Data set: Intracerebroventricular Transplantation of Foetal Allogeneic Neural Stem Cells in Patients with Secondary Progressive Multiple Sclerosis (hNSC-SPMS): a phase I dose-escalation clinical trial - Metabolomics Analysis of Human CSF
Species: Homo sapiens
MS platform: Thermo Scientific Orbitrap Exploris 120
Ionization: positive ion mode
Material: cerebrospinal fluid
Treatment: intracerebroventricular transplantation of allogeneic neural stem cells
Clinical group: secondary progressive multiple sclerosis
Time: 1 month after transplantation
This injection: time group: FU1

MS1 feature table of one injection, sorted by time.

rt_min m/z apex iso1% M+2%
0.03 138.4801 1.9e5 - -
0.03 138.9801 6.0e4 - -
0.03 118.0294 4.1e4 - -
0.04 78.5003 4.0e4 - -
0.05 110.5219 5.6e5 - -
0.05 105.0164 1.1e5 - -
0.05 129.9790 6.6e4 - -
0.05 286.8921 4.5e4 - -
0.05 224.9918 4.5e4 - -
0.05 101.0199 4.0e4 - -
0.05 226.9544 3.9e4 - -
0.05 111.5302 3.8e4 - -
0.05 139.9633 3.4e5 - -
0.05 195.9934 3.0e5 - -
0.05 160.9644 1.6e5 - -
0.05 112.9670 1.3e5 - -
0.05 181.9882 1.1e5 - -
0.05 160.9725 7.9e4 - -
0.05 318.8867 6.9e4 - -
0.05 290.8872 4.5e4 - -
0.05 196.9936 3.9e4 - -
0.06 126.9721 3.6e5 - -
0.06 142.9591 1.4e5 - -
0.06 140.9618 1.3e5 - -
0.06 328.9154 1.3e5 - -
0.06 119.0295 1.1e5 - -
0.06 331.9155 9.4e4 - -
0.06 235.9598 7.3e4 - -
0.06 87.5057 7.0e4 - -
0.06 285.8935 6.6e4 - -
0.06 200.9957 6.4e4 - -
0.06 115.0173 4.0e4 - -
0.06 133.9269 3.9e4 - -
0.06 583.2084 3.8e4 - -
0.06 373.0808 3.8e4 - -
0.06 112.5279 7.0e5 - -
0.06 287.8888 5.9e5 - -
0.06 180.9898 2.8e5 - -
0.06 102.1279 1.7e5 - -
0.06 157.9738 1.3e5 - -
0.06 201.9909 1.2e5 - -
0.06 117.5302 1.0e5 - -
0.06 456.1682 9.3e4 - -
0.06 98.0161 8.3e4 - -
0.06 178.9749 7.0e4 - -
0.06 264.8728 6.7e4 - -
0.06 181.9957 6.6e4 - -
0.06 277.8601 6.0e4 - -
0.06 77.5003 5.4e4 - -
0.06 158.9722 5.2e4 - -
0.06 173.9961 4.8e4 - -
0.06 333.0474 4.8e4 - -
0.06 177.9796 4.5e4 - -
0.06 246.8624 4.4e4 - -
0.07 98.0138 6.6e5 - -
0.07 90.0054 1.6e5 - -
0.07 200.0005 1.4e5 - -
0.07 305.8994 1.3e5 - -
0.07 116.5243 1.2e5 - -
0.07 155.9744 9.9e4 - -
0.07 239.9954 6.0e4 - -
0.07 259.0286 5.8e4 - -
0.07 295.8831 4.6e4 - -
0.07 295.8706 4.5e4 - -
0.07 333.5474 4.0e4 - -
0.07 170.9856 3.8e4 - -
0.07 68.9935 7.2e5 - -
0.07 111.9685 2.7e5 - -
0.07 115.9642 2.5e5 - -
0.07 108.0151 1.4e5 - -
0.07 84.0809 8.1e4 - -
0.07 582.2075 7.5e4 - -
0.07 89.0109 6.1e4 - -
0.07 191.0012 4.9e4 - -
0.07 163.9838 4.2e4 - -
0.07 116.0528 3.9e4 - -
0.08 184.9855 6.4e5 - -
0.08 119.0857 4.8e5 - -
0.08 109.0226 3.8e5 - -
0.08 167.9985 2.3e5 - -
0.08 183.9856 1.1e5 - -
0.08 149.9880 8.5e4 - -
0.08 300.0551 4.9e4 - -
0.08 100.9320 3.9e4 - -
0.08 114.9672 1.1e5 - -
0.08 101.0115 9.8e4 - -
0.08 115.9643 2.5e5 - -
0.08 113.0296 6.9e4 - -
0.08 109.5242 3.9e4 - -
0.09 181.9959 6.9e4 - -
0.09 69.9937 4.4e4 - -
0.09 79.4979 4.2e4 - -
0.10 87.5055 5.1e4 - -
0.10 484.8280 4.5e4 - -
0.11 165.9829 1.1e5 - -
0.11 85.0285 4.2e4 - -
0.12 118.0864 7.2e5 - -
0.12 68.9935 4.3e5 - -
0.12 485.8121 8.1e4 - -
0.12 86.5057 6.1e4 - -
0.14 467.8014 8.8e4 - -
0.15 119.0294 7.0e4 - -
0.16 294.8628 4.1e4 - -
0.16 152.0706 3.8e4 - -
0.17 104.5417 3.8e4 - -
0.17 101.0118 1.0e5 - -
0.18 87.5057 3.9e4 - -
0.19 79.9967 4.0e4 - -
0.22 114.0167 4.1e4 - -
0.24 86.5057 3.9e4 - -
0.26 112.5198 7.5e4 - -
0.26 107.5176 3.8e4 - -
0.29 153.0910 3.8e4 - -
0.31 112.5197 6.0e4 - -
0.33 187.9591 3.8e4 - -
0.33 186.9926 6.1e4 - -
0.35 149.9560 1.7e5 - -
0.35 120.0269 4.1e4 - -
0.38 112.5198 5.5e4 - -
0.38 258.8865 3.8e4 - -
0.39 187.9596 4.3e4 - -
0.39 171.1128 3.9e4 - -
0.39 227.9828 4.2e4 - -
0.39 303.8838 1.7e5 - -
0.39 159.9648 1.0e5 - -
0.40 255.3755 7.9e4 - -
0.40 259.4019 4.4e4 - -
0.41 117.9347 3.8e4 - -
0.41 129.0660 4.0e4 - -
0.41 98.0162 3.9e4 - -
0.42 292.3757 1.1e5 - -
0.42 101.0117 5.9e4 - -
0.43 275.8889 9.0e4 - -
0.45 177.9671 3.9e4 - -
0.47 101.0118 7.3e4 - -
0.48 204.9668 9.3e4 - -
0.50 87.0918 4.2e4 - -
0.52 236.9387 6.0e4 - -
0.53 169.9773 4.1e4 - -
0.54 266.8835 7.6e4 - -
0.56 112.5198 5.3e4 - -
0.57 99.0139 6.2e5 - -
0.57 217.0032 3.8e4 - -
0.57 119.0295 4.7e4 - -
0.57 174.9765 3.8e4 - -
0.59 127.0028 1.1e5 - -
0.59 154.0352 1.0e5 - -
0.59 257.9363 7.9e4 - -
0.60 255.9390 6.7e5 - -
0.60 91.0277 4.6e5 - -
0.60 110.5417 3.0e5 - -
0.60 97.0532 2.9e5 - -
0.60 104.5416 2.3e5 - -
0.60 88.0233 2.1e5 - -
0.60 103.5607 2.0e5 - -
0.60 109.5607 1.8e5 - -
0.60 92.5224 1.6e5 - -
0.60 134.0450 1.5e5 - -
0.60 99.0338 1.5e5 - -
0.60 111.0605 1.5e5 - -
0.60 296.9655 1.3e5 - -
0.60 87.5344 1.2e5 - -
0.60 136.0080 1.1e5 - -
0.60 93.0337 1.1e5 - -
0.60 90.0284 9.9e4 - -
0.60 97.5338 9.2e4 - -
0.60 354.5821 9.0e4 - -
0.60 70.5142 7.3e4 - -
0.60 134.9890 6.8e4 - -
0.60 274.9451 5.1e4 - -
0.60 103.0533 6.8e5 - -
0.60 143.9968 5.0e5 - -
0.60 95.5457 4.1e5 - -
0.60 85.0449 3.9e5 - -
0.60 233.6179 3.8e5 34 -
0.60 80.5321 3.6e5 - -
0.60 156.0141 3.2e5 - -
0.60 423.9550 3.0e5 - -
0.60 273.9495 2.5e5 - -
0.60 103.0505 2.5e5 - -
0.60 130.5220 2.3e5 - -
0.60 84.9599 2.2e5 - -
0.60 282.0309 2.2e5 - -
0.60 216.9506 2.1e5 - -
0.60 78.0370 1.6e5 - -
0.60 284.0803 1.5e5 - -
0.60 128.5197 1.4e5 - -
0.60 90.0468 1.4e5 - -
0.60 161.0294 1.3e5 - -
0.60 231.0350 1.2e5 - -
0.60 382.9285 1.1e5 - -
0.60 68.9822 1.1e5 - -
0.60 339.9670 1.0e5 - -
0.60 310.9754 1.0e5 - -
0.60 508.1886 9.1e4 - -
0.60 221.9309 8.9e4 - -
0.60 284.0280 8.2e4 - -
0.60 95.5426 7.9e4 - -
0.60 119.5144 7.8e4 - -
0.60 188.1282 7.3e4 - -
0.60 234.6168 7.3e4 - -
0.60 244.0523 7.0e4 - -
0.60 214.0046 6.3e4 - -
0.61 170.0410 7.2e5 13 24
0.61 124.0413 6.8e5 - -
0.61 244.9468 5.0e5 24 19
0.61 261.0054 4.9e5 30 24
0.61 82.0395 4.5e5 - -
0.61 99.5313 4.2e5 - -
0.61 71.5307 4.2e5 - -
0.61 75.0323 4.0e5 - -
0.61 280.0630 3.7e5 57 -
0.61 284.0214 3.4e5 24 42
0.61 257.9772 3.1e5 - -
0.61 400.9390 2.9e5 36 56
0.61 242.6232 2.8e5 - -
0.61 165.0509 2.8e5 - -
0.61 286.0258 2.8e5 - -
0.61 98.0346 2.4e5 - -
0.61 92.5405 2.4e5 - -
0.61 281.0615 2.3e5 - -
0.61 448.2906 2.3e5 - -
0.61 84.0345 2.3e5 - -
0.61 182.9626 2.2e5 - -
0.61 142.0349 2.2e5 - -
0.61 195.0615 2.1e5 - -
0.61 245.9948 2.1e5 - -
0.61 337.9693 2.0e5 - -
0.61 366.0994 1.9e5 - -
0.61 140.5261 1.7e5 - -
0.61 260.0102 1.7e5 - -
0.61 80.0344 1.7e5 - -
0.61 167.0554 1.6e5 - -
0.61 149.5973 1.6e5 - -
0.61 256.0153 1.5e5 - -
0.61 471.2080 1.5e5 - -
0.61 170.0964 1.4e5 - -
0.61 355.9800 1.4e5 - -
0.61 239.0164 1.4e5 - -
0.61 288.9561 1.4e5 - -
0.61 164.0669 1.3e5 - -
0.61 311.9717 1.3e5 - -
0.61 426.9538 1.3e5 - -
0.61 269.0107 1.3e5 - -
0.61 268.9480 1.3e5 - -
0.61 99.0424 1.3e5 - -
0.61 114.9717 1.2e5 - -
0.61 287.9592 1.1e5 - -
0.61 234.9612 1.1e5 - -
0.61 104.0532 1.1e5 - -
0.61 227.9444 1.1e5 - -
0.61 202.9705 1.1e5 - -
0.61 175.0898 1.1e5 - -
0.61 340.9166 1.1e5 - -
0.61 354.0817 9.2e4 - -
0.61 105.0034 9.2e4 - -
0.61 193.0457 9.0e4 - -
0.61 221.6179 9.0e4 - -
0.61 112.0558 9.0e4 - -
0.61 283.0262 8.8e4 - -
0.61 399.2594 8.4e4 - -
0.61 113.0398 8.3e4 - -
0.61 237.0207 7.2e4 - -
0.61 103.0546 4.8e5 - -
0.61 97.5517 4.6e5 - -
0.61 200.9728 4.4e5 - -
0.61 103.5426 4.2e5 - -
0.61 218.1569 4.2e5 - -
0.61 147.0251 3.4e5 - -
0.61 97.0540 3.1e5 - -
0.61 118.0351 3.1e5 - -
0.61 156.0505 3.0e5 - -
0.61 108.0733 3.0e5 - -
0.61 317.0724 2.9e5 - -
0.61 103.5482 2.8e5 - -
0.61 243.0536 2.6e5 44 -
0.61 91.5453 2.5e5 - -
0.61 317.5725 2.3e5 33 -
0.61 107.0398 1.8e5 - -
0.61 206.6489 1.8e5 - -
0.61 425.9524 1.7e5 - -
0.61 250.9605 1.6e5 - -
0.61 270.0310 1.5e5 - -
0.61 86.9927 1.4e5 - -
0.61 101.0963 1.3e5 - -
0.61 242.9948 1.2e5 - -
0.61 385.8757 1.1e5 - -
0.61 97.9916 1.1e5 - -
0.61 249.9255 9.9e4 - -
0.61 86.0436 9.1e4 - -
0.61 368.1553 7.8e4 - -
0.61 184.0455 6.5e4 - -
0.62 168.0505 6.1e5 - -
0.62 118.0864 6.0e5 - -
0.62 139.5273 5.4e5 - -
0.62 121.0649 3.0e5 - -
0.62 93.0390 2.6e5 - -
0.62 97.0545 2.1e5 - -
0.62 90.0454 1.5e5 - -
0.62 140.0557 1.3e5 - -
0.62 76.0395 1.3e5 - -
0.62 170.0298 1.1e5 - -
0.62 111.5582 1.1e5 - -
0.62 99.0442 1.0e5 - -
0.62 124.0395 1.0e5 - -
0.62 122.5371 1.0e5 - -
0.62 284.5804 7.8e4 - -
0.62 93.5410 5.1e4 - -
0.62 119.0857 4.1e5 - -
0.62 325.0888 4.1e5 29 -
0.62 130.0863 3.3e5 - -
0.62 286.9584 3.1e5 - -
0.62 309.9745 2.3e5 - -
0.62 133.0972 2.2e5 - -
0.62 119.0141 1.7e5 - -
0.62 102.0551 1.7e5 - -
0.62 140.0277 1.3e5 - -
0.62 144.0656 1.3e5 - -
0.62 147.5160 4.6e4 - -
0.62 156.0768 3.0e5 - -
0.62 304.9690 1.3e5 - -
0.62 92.5414 1.3e5 - -
0.62 160.1809 1.1e5 - -
0.62 116.0707 8.7e4 - -
0.63 291.9765 5.2e5 21 37
0.63 404.9228 5.2e5 - -
0.63 472.9103 4.4e5 - -
0.63 540.8979 4.2e5 26 -
0.63 250.9499 4.1e5 - -
0.63 608.8861 2.9e5 - -
0.63 676.8732 1.5e5 - -
0.63 174.0293 6.5e4 - -
0.63 358.9298 2.8e5 - -
0.63 177.9961 2.5e5 - -
0.63 728.8604 2.0e5 - -
0.63 426.9174 2.0e5 - -
0.63 494.9050 1.5e5 - -
0.63 738.8603 1.4e5 - -
0.63 538.8771 1.2e5 - -
0.64 205.9577 4.9e5 - -
0.64 850.8374 4.9e5 55 -
0.64 298.1874 3.1e5 - -
0.64 727.8639 2.4e5 - -
0.64 795.8509 2.3e5 74 -
0.64 660.8728 1.8e5 - -
0.64 806.3483 1.8e5 - -
0.64 304.8943 1.7e5 - -
0.64 840.3417 1.4e5 - -
0.64 334.9152 1.3e5 - -
0.64 953.3202 1.3e5 - -
0.64 931.8265 1.3e5 - -
0.64 704.3670 1.3e5 - -
0.64 440.8693 1.2e5 - -
0.64 630.8796 9.9e4 - -
0.64 782.8504 5.6e5 51 -
0.64 714.8630 5.4e5 48 -
0.64 918.8254 3.6e5 63 -
0.64 749.3576 3.5e5 - -
0.64 885.3326 3.5e5 138 -
0.64 381.2976 3.0e5 - -
0.64 817.3451 2.5e5 - -
0.64 681.3703 2.3e5 - -
0.64 646.8756 2.2e5 66 -
0.64 756.8446 2.1e5 - -
0.64 824.8313 1.6e5 - -
0.64 825.8347 1.4e5 - -
0.64 606.8647 1.4e5 - -
0.64 722.8511 1.3e5 - -
0.64 193.1311 1.2e5 - -
0.64 742.8394 1.1e5 - -
0.65 726.3617 7.3e5 126 -
0.65 963.8162 7.2e5 - -
0.65 733.8481 5.7e5 - -
0.65 862.3366 5.7e5 100 -
0.65 220.9345 5.0e5 - -
0.65 293.2087 4.9e5 - -
0.65 801.8355 4.5e5 50 -
0.65 628.8589 4.1e5 - -
0.65 356.9100 4.0e5 - -
0.65 560.8717 3.9e5 - -
0.65 665.8609 3.7e5 - -
0.65 185.0420 3.6e5 - -
0.65 903.8162 3.6e5 - -
0.65 764.8335 2.9e5 - -
0.65 624.3804 2.5e5 76 -
0.65 832.8204 2.3e5 - -
0.65 734.3491 1.9e5 - -
0.65 337.0750 1.8e5 - -
0.65 156.0421 1.7e5 - -
0.65 960.8066 1.7e5 - -
0.65 599.0019 1.5e5 - -
0.65 259.0641 1.5e5 - -
0.65 209.0785 1.5e5 - -
0.65 493.2023 1.5e5 - -
0.65 810.8269 1.3e5 - -
0.65 177.0610 1.2e5 - -
0.65 185.1148 1.2e5 - -
0.65 508.8569 1.0e5 - -
0.65 501.0867 9.5e4 - -
0.65 828.3430 7.3e5 60 -
